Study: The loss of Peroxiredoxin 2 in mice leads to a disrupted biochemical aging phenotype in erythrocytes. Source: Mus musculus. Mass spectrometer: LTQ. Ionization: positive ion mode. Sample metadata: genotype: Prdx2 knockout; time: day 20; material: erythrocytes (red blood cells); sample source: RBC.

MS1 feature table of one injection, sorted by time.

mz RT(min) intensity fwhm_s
523.8 5.33 3.2e4 6
369.3 5.33 2.8e4 14
825.3 5.33 2.7e4 7
824.5 5.33 2.5e4 2
802.8 5.33 2.4e4 7
766.7 5.33 2.4e4 3
878.6 5.33 2.4e4 4
701.0 5.33 2.2e4 3
746.5 5.33 2.1e4 5
734.9 5.33 1.9e4 5
467.3 5.33 1.9e4 9
843.7 5.33 1.8e4 4
779.0 5.33 1.7e4 4
261.2 5.33 1.6e4 6
547.3 5.34 4.1e4 5
808.2 5.34 3.2e4 8
511.4 5.34 2.9e4 3
732.3 5.34 2.3e4 5
848.8 5.34 2.0e4 5
193.2 5.34 1.1e4 5
292.2 5.35 5.5e4 3
378.3 5.35 5.4e4 4
822.3 5.35 5.2e4 2
510.2 5.35 4.7e4 3
432.3 5.35 4.2e4 5
702.3 5.35 3.5e4 9
703.5 5.35 3.5e4 2
798.2 5.35 3.3e4 3
210.2 5.35 3.3e4 13
704.5 5.35 3.2e4 6
670.4 5.35 3.2e4 2
673.4 5.35 3.1e4 4
898.8 5.35 2.7e4 2
780.1 5.35 2.7e4 5
897.9 5.35 2.7e4 5
740.6 5.35 2.2e4 8
672.1 5.35 2.1e4 9
508.3 5.35 2.0e4 5
616.5 5.35 2.0e4 7
771.4 5.35 1.9e4 6
